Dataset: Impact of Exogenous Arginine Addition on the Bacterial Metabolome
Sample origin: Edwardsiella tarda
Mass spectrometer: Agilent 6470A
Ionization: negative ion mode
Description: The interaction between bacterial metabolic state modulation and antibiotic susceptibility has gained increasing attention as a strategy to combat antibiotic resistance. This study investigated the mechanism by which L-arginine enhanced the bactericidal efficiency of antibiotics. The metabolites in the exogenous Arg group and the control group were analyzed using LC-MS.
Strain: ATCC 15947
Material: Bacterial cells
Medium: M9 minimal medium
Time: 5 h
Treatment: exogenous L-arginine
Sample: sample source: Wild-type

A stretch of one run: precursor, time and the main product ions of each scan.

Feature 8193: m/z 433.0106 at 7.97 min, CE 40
tall	65.040, 126.944, 177.800, 179.066, 240.986, 302.993, 352.990

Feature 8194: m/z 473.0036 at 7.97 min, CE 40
tall	200.880, 227.201
medium	152.995, 167.148, 240.857, 268.867, 302.069

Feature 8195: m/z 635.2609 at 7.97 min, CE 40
tall	78.958, 152.995
medium	57.889, 158.977, 165.843, 171.005, 224.835, 347.916, 395.232, 407.217, 635.263

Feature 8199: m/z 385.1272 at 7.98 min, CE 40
tall	112.984
medium	180.972, 248.960, 249.153
short	79.956, 220.156, 317.139

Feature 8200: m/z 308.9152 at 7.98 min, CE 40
tall	104.953
medium	79.956, 104.960, 112.984, 204.989, 224.994, 240.990, 249.152, 268.984, 288.988, 305.874
short	146.961

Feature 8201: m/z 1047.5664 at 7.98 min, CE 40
tall	78.958, 152.995, 267.233
medium	1047.568
short	96.969, 224.168, 402.965, 560.303, 690.082

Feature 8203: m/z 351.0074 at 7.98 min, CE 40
tall	218.864
medium	53.988, 178.993, 226.993, 240.990, 246.998, 290.988, 302.989, 309.336, 310.993

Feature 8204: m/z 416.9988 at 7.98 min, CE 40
tall	218.774
medium	248.994, 274.854, 276.279, 376.990

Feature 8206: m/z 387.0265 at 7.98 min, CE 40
tall	112.985, 219.134
medium	114.989, 136.893, 206.093, 217.955, 219.178, 222.999, 224.820, 280.332, 326.989, 346.995, 367.007

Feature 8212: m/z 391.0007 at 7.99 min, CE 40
tall	221.275
medium	53.985, 97.901, 219.094, 223.171, 265.064, 350.985, 370.988

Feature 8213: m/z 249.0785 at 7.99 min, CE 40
tall	79.956
medium	112.984
short	80.964, 249.076

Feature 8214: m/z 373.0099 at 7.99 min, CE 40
tall	219.077
medium	89.894, 142.087, 146.960, 174.955, 228.989, 238.003, 248.995, 264.990, 292.981, 293.124, 304.914, 330.173, 352.984

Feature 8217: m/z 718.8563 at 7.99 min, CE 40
tall	174.955
medium	146.961, 224.829, 242.944, 310.931, 378.919
short	65.946, 68.981, 96.059

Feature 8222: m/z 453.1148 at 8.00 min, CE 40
tall	112.984, 225.186
medium	78.958, 152.995, 180.972, 248.960, 249.153
short	79.956, 225.160, 225.212, 226.190, 227.031, 316.947, 317.141

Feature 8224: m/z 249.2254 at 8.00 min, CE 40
tall	79.956
medium	112.984
short	80.964, 219.057

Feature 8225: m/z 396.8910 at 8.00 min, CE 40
tall	167.087
medium	78.958, 90.932, 192.928, 218.094, 218.121, 381.107
short	102.932, 115.919, 146.922, 199.169, 229.042, 248.902, 356.979

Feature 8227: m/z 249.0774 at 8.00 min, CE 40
tall	79.956
medium	112.984
short	80.964

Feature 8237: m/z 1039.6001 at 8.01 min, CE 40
tall	78.958, 152.995, 267.233
medium	96.968, 220.193, 1007.576
short	115.109, 220.168, 268.237, 421.243, 478.452, 574.311, 729.625, 1008.592

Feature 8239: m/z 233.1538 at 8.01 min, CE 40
tall	233.155
medium	136.931, 164.926, 212.995
short	51.062, 63.961, 68.913, 116.994, 140.177, 166.992, 211.180, 224.835

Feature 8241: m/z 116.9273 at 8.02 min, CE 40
tall	116.928
medium	99.925
short	100.925

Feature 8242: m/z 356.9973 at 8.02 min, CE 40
tall	59.022, 159.140, 204.971, 232.956, 266.988, 276.990, 316.986, 337.002

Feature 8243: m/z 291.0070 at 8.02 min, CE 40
tall	218.807
medium	50.905, 78.958, 86.985, 112.984, 166.992, 186.998, 202.992, 204.989, 207.004, 240.989, 250.993, 281.047

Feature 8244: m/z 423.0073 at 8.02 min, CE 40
tall	225.185
medium	78.958, 196.037, 226.189
short	140.011, 152.995

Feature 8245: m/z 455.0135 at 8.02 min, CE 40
tall	225.185, 226.188
medium	78.958, 152.994, 221.267, 227.194
short	60.053, 112.985, 153.998, 190.073, 290.988, 374.986

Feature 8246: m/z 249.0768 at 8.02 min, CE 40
tall	79.956
medium	112.984
short	80.964

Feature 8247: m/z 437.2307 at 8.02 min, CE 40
tall	269.213
medium	78.958, 151.063, 164.926, 174.955, 180.063, 232.915, 239.788, 252.991, 269.241, 346.920, 401.035

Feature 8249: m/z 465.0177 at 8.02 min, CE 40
tall	218.896, 267.233
medium	78.958, 90.932, 158.920, 192.928, 202.819, 225.186, 268.237, 269.214, 297.244, 315.284, 397.137
short	124.075

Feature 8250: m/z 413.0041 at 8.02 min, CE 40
tall	59.013, 78.958, 189.122, 193.900, 218.875, 218.909, 224.809, 224.832, 300.897, 322.193, 325.365, 392.997
medium	67.957, 352.997

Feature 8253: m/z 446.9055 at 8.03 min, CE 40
tall	174.955
medium	146.960, 218.249, 242.943
short	118.965, 141.821, 152.995, 249.153, 262.248, 310.931, 379.111

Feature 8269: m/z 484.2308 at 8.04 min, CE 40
tall	78.958
medium	218.755, 484.230
short	66.034
